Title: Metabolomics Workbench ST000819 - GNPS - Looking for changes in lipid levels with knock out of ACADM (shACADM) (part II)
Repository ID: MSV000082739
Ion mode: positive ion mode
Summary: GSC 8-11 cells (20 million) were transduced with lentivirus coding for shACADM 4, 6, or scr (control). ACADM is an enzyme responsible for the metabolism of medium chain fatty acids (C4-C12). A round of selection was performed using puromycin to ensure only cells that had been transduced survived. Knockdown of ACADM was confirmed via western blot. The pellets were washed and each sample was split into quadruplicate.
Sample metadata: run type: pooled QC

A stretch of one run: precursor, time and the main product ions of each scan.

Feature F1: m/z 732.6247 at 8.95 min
88.114 66
120.996 22
184.073 41
278.278 17
301.214 15
369.352 181
370.358 48
371.359 22
373.272 14
463.312 29
473.374 16
509.453 25
646.650 71
664.666 16
674.637 43
697.571 26
714.602 46
714.635 14
715.581 108
715.618 12
715.687 27
732.620 999

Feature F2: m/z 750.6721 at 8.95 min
88.079 7
88.114 324
369.352 8
432.345 7
709.375 140
715.695 9
750.671 999

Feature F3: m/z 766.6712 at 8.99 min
88.113 109
100.114 10
102.129 42
103.134 8
132.139 12
493.379 5
563.499 8
577.520 5
665.673 6
731.710 6
766.669 999

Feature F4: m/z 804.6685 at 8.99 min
88.113 157
413.275 19
414.264 21
493.423 67
495.442 52
521.458 48
531.396 13
547.481 23
549.485 17
573.482 54
573.516 10
575.505 170
577.515 15
601.512 24
601.537 9
603.538 9
621.476 23
745.475 15
769.786 9
787.639 60
802.106 12
804.677 999

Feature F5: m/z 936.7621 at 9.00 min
283.205 16
285.220 16
291.212 14
309.221 46
313.275 15
337.273 13
573.485 40
575.503 772
597.485 17
599.504 140
601.519 112
619.470 44
621.485 91
623.500 17
645.486 59
647.499 14
821.664 13
883.718 20
901.726 804
918.757 22
919.734 25
936.755 999

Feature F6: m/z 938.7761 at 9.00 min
285.222 11
311.237 30
313.269 11
573.482 21
575.500 125
576.508 69
577.508 68
599.501 36
600.507 12
601.517 153
603.526 14
621.486 70
623.500 92
625.513 15
647.499 86
649.517 25
885.732 27
903.739 999
920.769 22
938.773 568

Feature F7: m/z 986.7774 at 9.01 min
88.114 173
89.118 35
116.146 27
285.218 23
291.207 24
309.221 33
337.275 19
339.289 54
621.485 53
623.497 146
624.518 30
625.516 586
645.496 20
647.498 69
649.516 112
651.520 19
669.485 40
885.701 19
933.748 27
951.741 999
968.742 20
968.782 29

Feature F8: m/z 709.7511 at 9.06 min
88.114 255
260.243 24
264.269 38
303.238 40
304.234 40
341.207 25
369.349 178
370.354 408
371.358 399
372.359 131
429.377 157
622.650 128
628.609 29
646.650 162
664.642 43
664.663 78
673.575 37
674.588 370
691.612 69
692.601 24
692.658 48
709.752 999

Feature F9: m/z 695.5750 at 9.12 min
135.115 5
147.115 7
149.133 6
161.132 11
175.148 6
203.178 6
215.180 5
229.198 5
243.208 9
247.242 7
257.226 7
287.273 6
309.239 35
327.247 74
367.338 9
369.351 255
579.542 6
580.535 301
660.586 8
695.584 999

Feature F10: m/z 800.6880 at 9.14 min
88.114 132
111.093 66
167.033 15
184.072 72
263.251 15
313.272 13
369.342 33
392.291 58
393.287 23
393.308 15
503.414 13
597.486 14
696.567 15
696.597 13
740.620 69
782.530 21
782.572 128
782.619 27
782.721 109
782.745 25
783.521 16
800.682 999

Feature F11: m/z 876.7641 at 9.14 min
261.222 42
559.471 51
561.492 24
563.497 131
571.465 33
573.481 45
577.469 18
577.514 43
579.495 25
585.483 82
587.510 26
599.500 58
603.499 17
603.534 24
712.571 17
789.620 37
816.551 21
823.717 74
841.721 853
859.534 34
859.708 38
876.753 999

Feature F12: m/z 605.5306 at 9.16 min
95.083 13
97.100 13
121.101 27
123.121 11
135.110 15
149.134 24
161.130 17
193.193 9
201.157 14
217.196 15
237.179 26
237.191 23
271.202 16
293.212 31
317.237 18
317.251 47
329.250 36
357.274 13
369.348 349
493.414 30
587.420 24
605.539 999

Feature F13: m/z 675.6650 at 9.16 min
281.285 21
360.351 326
638.579 24
640.625 999
641.684 10
642.087 14
642.286 55
642.666 152
658.637 70
675.662 89

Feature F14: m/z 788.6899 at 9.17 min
100.112 117
184.073 273
185.076 31
341.170 22
359.191 31
369.348 65
465.389 19
489.399 18
491.418 17
493.418 18
494.429 21
517.404 29
519.436 21
570.453 25
571.473 34
577.498 22
601.504 23
603.520 31
687.565 999
770.717 48
771.645 60
786.174 20

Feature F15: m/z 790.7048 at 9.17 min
59.064 49
88.115 200
100.112 95
101.114 77
102.129 999
125.106 75
132.140 127
184.074 453
369.353 61
429.367 145
605.554 186
640.621 74
686.641 107
689.574 364
703.554 46
754.505 48
756.543 347
772.535 507
772.661 65
773.641 202
773.758 105
788.083 49

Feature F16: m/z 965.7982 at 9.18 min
311.237 16
575.497 25
576.503 47
601.518 78
602.522 141
603.529 64
604.538 102
624.495 17
625.509 15
626.521 16
627.530 50
628.536 75
647.498 23
648.499 54
649.510 15
650.523 43
673.513 14
674.520 27
912.741 18
930.759 999
947.799 15
965.792 998

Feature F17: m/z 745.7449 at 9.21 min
59.065 11
88.076 36
88.114 527
184.074 8
370.358 5
383.373 8
384.367 10
439.381 6
463.367 6
545.441 6
604.550 7
685.627 5
685.653 5
687.565 131
709.709 7
710.597 22
745.735 999

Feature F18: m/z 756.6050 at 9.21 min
88.113 7
337.240 131
369.349 8
397.290 21
398.285 6
416.306 14
483.370 9
633.542 6
636.534 7
696.583 306
756.603 999

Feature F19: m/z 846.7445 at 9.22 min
102.128 20
243.208 21
261.220 62
313.271 16
317.246 18
499.440 11
545.446 16
551.502 281
573.483 345
590.481 16
688.565 67
759.573 61
786.588 18
811.712 85
829.639 12
829.723 999
846.748 804

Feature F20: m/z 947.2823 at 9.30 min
59.064 35
665.512 5
947.284 999

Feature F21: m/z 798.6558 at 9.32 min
88.115 6
149.025 15
161.134 20
184.078 8
313.274 6
369.357 7
391.284 111
499.372 17
501.390 117
520.514 9
525.395 118
527.402 26
575.499 449
577.520 11
713.576 51
713.600 8
736.580 8
780.540 21
780.712 13
798.660 999

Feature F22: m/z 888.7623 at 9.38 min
277.215 140
285.224 13
551.503 61
569.453 30
573.484 15
575.501 67
577.518 322
589.481 401
591.495 64
597.484 44
601.515 29
603.533 22
615.497 577
617.510 12
853.725 113
871.734 999
888.756 790

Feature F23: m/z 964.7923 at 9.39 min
267.210 10
285.219 8
291.208 19
309.222 50
339.291 18
341.306 17
601.519 45
603.533 468
619.467 9
623.506 8
625.520 29
627.529 65
645.486 44
647.504 75
649.514 17
665.513 14
849.692 8
911.738 12
929.758 659
946.800 17
947.774 55
964.789 999

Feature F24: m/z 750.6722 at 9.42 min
88.113 151
451.376 31
453.391 21
463.373 5
465.397 6
477.394 39
479.404 22
491.412 9
493.422 13
505.423 16
521.447 12
549.484 139
561.491 9
563.506 11
575.505 6
577.517 11
733.615 6
750.668 999

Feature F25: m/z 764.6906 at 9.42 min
102.129 122
183.174 19
465.390 379
467.410 144
490.396 19
491.411 49
493.423 999
495.443 20
497.448 17
519.438 281
521.454 417
547.470 695
575.500 177
576.508 25
577.509 30
579.532 119
603.531 22
729.750 22
747.644 54
747.739 24
762.223 17

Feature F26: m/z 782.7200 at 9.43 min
59.064 7
88.079 6
88.113 233
184.074 52
264.273 5
523.471 35
551.504 122
579.524 10
747.614 14
765.586 6
780.170 5
782.718 999

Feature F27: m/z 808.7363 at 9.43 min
88.114 339
184.075 7
509.423 6
521.458 22
523.475 7
535.430 10
549.485 119
577.518 318
750.626 10
791.672 14
808.730 999

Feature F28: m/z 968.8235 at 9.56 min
311.235 19
313.252 17
577.518 31
603.534 115
604.539 25
605.547 132
606.550 31
607.556 34
623.496 16
631.567 38
649.515 92
651.534 186
653.542 18
677.545 27
853.717 14
867.736 11
915.777 19
933.789 999
950.817 19
968.823 806

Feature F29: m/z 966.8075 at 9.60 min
201.161 34
309.224 76
311.236 58
337.270 91
603.533 313
605.547 671
621.485 621
645.488 104
647.499 704
649.513 100
669.484 132
821.658 54
931.769 999
948.794 33
949.733 206
949.788 62

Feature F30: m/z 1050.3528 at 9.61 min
88.113 288
125.002 37
184.073 754
821.658 188
822.688 141
1050.349 999

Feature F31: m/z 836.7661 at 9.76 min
88.077 5
88.114 326
523.473 31
549.485 65
551.503 51
563.463 12
575.502 10
577.519 177
579.530 6
605.547 26
819.701 20
836.762 999

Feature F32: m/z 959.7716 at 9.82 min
59.064 163
88.114 32
521.458 25
599.496 27
601.516 53
797.637 20
874.655 49
874.695 307
882.744 28
899.666 999
900.663 59
901.712 101
924.788 93
942.721 23

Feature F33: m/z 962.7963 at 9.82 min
59.064 10
88.114 66
603.530 19
605.481 22
615.514 28
621.488 13
625.513 11
649.504 40
651.530 96
877.682 20
902.632 14
902.679 48
902.757 9
903.673 11
927.564 9
927.812 20
945.629 20
945.734 38
945.771 17
945.814 34
945.909 9
962.809 999

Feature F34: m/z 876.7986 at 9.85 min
74.100 37
75.103 8
88.115 31
102.128 129
547.470 7
551.508 8
563.531 8
573.481 6
575.504 23
577.517 33
589.509 10
601.512 8
603.485 14
603.533 40
789.589 8
789.673 8
858.830 8
859.676 9
859.735 9
859.810 22
873.916 13
876.790 999

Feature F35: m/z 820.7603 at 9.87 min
519.438 186
520.444 489
521.450 758
522.459 901
523.463 999
524.474 401
525.478 392
545.455 176
546.459 626
547.464 824
548.475 357
549.479 431
551.493 113
573.486 129
574.490 534
575.494 752
576.506 275
577.510 352
602.522 379
603.525 613
785.690 150
803.702 565

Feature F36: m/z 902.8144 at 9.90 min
74.099 34
88.114 20
102.129 194
575.506 12
577.517 13
601.516 16
603.531 10
787.598 5
885.700 24
902.805 999

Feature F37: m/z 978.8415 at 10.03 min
74.100 10
88.114 28
100.113 34
175.142 6
521.465 7
523.470 7
547.465 9
549.486 10
575.488 7
598.466 8
600.497 9
601.522 9
602.520 10
603.520 9
820.731 61
821.755 13
943.781 15
943.822 16
952.740 7
961.733 10
975.692 11
978.843 999

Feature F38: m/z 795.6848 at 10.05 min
183.175 11
239.236 14
265.253 13
313.276 10
493.424 51
494.427 94
495.440 493
496.444 786
521.456 558
522.459 999
523.471 188
524.475 352
549.487 262
550.491 612
551.499 60
552.506 138
577.518 256
578.522 668
605.548 23
606.551 83
778.698 52
793.170 19

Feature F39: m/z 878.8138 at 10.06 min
74.099 45
75.101 7
88.114 27
102.129 115
563.508 8
576.503 9
577.521 21
591.535 11
598.593 6
603.534 6
861.728 5
878.806 999

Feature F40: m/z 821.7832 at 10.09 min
263.237 46
313.275 26
519.441 51
520.444 93
521.456 341
522.459 538
523.471 654
524.474 940
547.471 636
548.474 999
549.487 249
550.490 411
552.507 53
575.502 480
576.506 924
577.518 85
578.521 203
603.535 87
604.538 250
786.701 30
804.713 95
819.103 37

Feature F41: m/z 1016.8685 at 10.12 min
88.113 102
161.090 14
162.100 16
548.473 18
549.483 22
550.482 17
573.487 25
574.488 20
575.490 34
576.513 13
577.523 22
601.518 25
846.761 20
852.718 66
872.742 31
956.680 14
956.723 85
998.685 19
999.678 245
999.801 25
999.881 26
1016.858 999

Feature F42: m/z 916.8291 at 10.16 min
59.063 10
88.114 190
601.519 13
603.535 44
605.551 265
612.607 6
615.500 11
617.514 11
881.755 5
898.858 5
899.770 56
913.897 7
916.822 999

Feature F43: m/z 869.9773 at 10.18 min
88.114 276
184.070 80
264.273 861
524.475 269
547.478 138
572.573 422
574.488 282
578.523 424
579.530 566
588.599 999
589.622 143
782.563 822
852.821 344

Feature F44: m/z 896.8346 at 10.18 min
203.180 17
239.238 26
267.209 17
269.226 24
285.222 18
287.236 30
293.225 38
311.236 61
313.273 89
339.288 22
549.487 134
551.503 999
575.502 300
577.518 266
597.489 83
599.504 120
601.519 23
623.503 602
625.521 38
861.736 25
879.742 283
893.892 18

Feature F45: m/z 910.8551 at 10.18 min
264.268 110
269.225 38
287.237 63
313.256 39
339.289 58
561.490 46
563.504 227
575.504 51
577.519 168
587.507 55
589.518 783
591.532 59
601.519 113
611.503 307
612.609 204
613.520 187
623.505 127
625.515 201
637.522 176
651.536 133
892.847 999
893.761 512

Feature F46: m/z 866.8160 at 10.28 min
59.065 7
88.113 167
549.482 9
551.496 18
577.514 8
578.516 6
579.536 15
831.734 6
866.807 999

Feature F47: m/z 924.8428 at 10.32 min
201.163 21
203.180 65
215.180 16
265.252 34
269.227 80
287.238 130
295.242 27
313.256 109
337.273 23
339.290 151
551.485 17
575.503 105
577.518 454
601.518 152
603.533 999
623.503 90
625.517 807
627.534 171
651.534 474
889.762 53
907.773 646
921.832 33

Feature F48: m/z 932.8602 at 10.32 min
60.085 5
74.099 43
101.111 5
102.129 357
603.538 12
625.520 14
932.855 999

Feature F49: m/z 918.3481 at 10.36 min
611.898 32
612.883 288
613.888 999
614.896 291
615.896 24
915.407 18
918.346 761

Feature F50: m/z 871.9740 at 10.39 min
313.274 84
369.350 73
572.573 999
573.482 209
574.490 366
574.591 400
575.509 55
576.499 137
589.541 55
597.469 195
598.484 139
600.501 309
600.599 144
601.512 56
784.544 234
784.571 149
784.615 48
854.687 50
854.719 116
854.760 128
854.826 250
854.855 83

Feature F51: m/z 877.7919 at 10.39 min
263.235 7
264.240 9
265.247 7
574.491 5
575.499 41
576.504 152
577.509 273
578.514 306
579.523 237
580.526 188
581.537 8
582.542 5
601.517 27
602.519 140
603.523 273
604.527 253
605.537 27
606.540 23
842.753 15
860.766 89
874.982 8
877.789 999

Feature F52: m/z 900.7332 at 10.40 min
245.226 27
261.221 18
263.236 85
265.251 54
289.252 29
319.262 19
337.273 31
339.288 84
341.304 19
527.479 14
575.501 110
577.515 251
599.498 454
601.513 999
603.120 20
603.529 843
605.541 167
627.530 309
629.547 23
865.760 135
883.768 735
897.911 56

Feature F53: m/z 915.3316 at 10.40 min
609.865 43
610.870 423
611.877 437
612.882 278
613.889 107
614.893 16
896.867 10
912.390 6
915.328 999

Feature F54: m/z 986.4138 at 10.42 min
88.113 118
102.129 28
986.416 999

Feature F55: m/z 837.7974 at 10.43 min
524.471 30
535.474 31
536.474 52
537.486 393
538.490 672
549.485 100
550.489 167
551.503 137
552.505 273
563.502 494
564.506 999
565.517 43
566.519 108
577.517 207
578.520 584
580.537 38
591.537 57
592.532 133
820.745 40

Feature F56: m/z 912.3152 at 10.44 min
269.224 8
339.290 8
591.532 77
606.852 17
607.852 164
608.858 192
609.867 164
610.871 124
611.877 93
612.886 52
613.516 17
613.887 19
614.622 11
615.535 12
625.520 15
627.528 8
894.859 25
894.895 10
895.749 6
895.771 10
905.754 46
912.311 999

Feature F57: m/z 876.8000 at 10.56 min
239.237 26
247.242 16
263.237 17
265.252 64
313.274 29
339.289 33
551.502 15
575.499 396
577.514 999
578.522 13
578.905 11
579.090 36
579.528 367
601.601 13
603.530 859
605.542 113
841.759 15
859.771 165
873.989 45
876.795 638

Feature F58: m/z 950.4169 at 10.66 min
577.518 29
603.547 7
605.528 9
605.561 11
612.890 13
613.892 162
614.880 10
614.906 10
627.541 8
629.541 9
629.558 6
631.558 10
633.584 10
644.935 37
644.965 9
645.949 358
646.953 43
651.549 28
655.558 9
677.555 17
933.752 18
950.406 999

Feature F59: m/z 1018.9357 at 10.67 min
147.116 6
161.133 6
369.352 269
370.355 165
603.533 6
648.577 8
650.599 8
738.699 10
933.777 10
1018.936 999

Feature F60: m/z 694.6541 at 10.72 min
135.117 15
147.116 21
148.121 12
149.131 12
161.132 24
162.136 14
175.148 11
203.178 10
243.211 15
244.213 15
259.240 11
288.277 12
369.351 427
370.355 999
371.358 646
579.533 340
677.616 21

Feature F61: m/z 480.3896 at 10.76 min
88.114 999
89.118 514
90.123 45
116.147 10
177.087 63
281.051 32
339.291 330
355.074 126
403.368 134
427.361 138
445.372 141
463.366 329
463.395 185

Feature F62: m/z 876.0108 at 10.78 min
551.501 62
574.588 45
575.501 473
576.503 921
577.520 513
578.520 820
579.516 38
579.537 60
588.539 52
601.503 111
601.526 232
602.522 999
602.600 44
602.635 50
603.520 70
604.538 210
858.757 217
858.875 48
872.998 34

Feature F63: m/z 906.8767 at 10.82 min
576.502 29
577.519 299
578.524 38
579.524 37
603.533 185
604.538 597
605.543 860
606.553 708
607.558 999
608.567 136
609.571 148
631.569 17
632.571 57
633.578 274
635.597 18
889.815 69
903.928 19
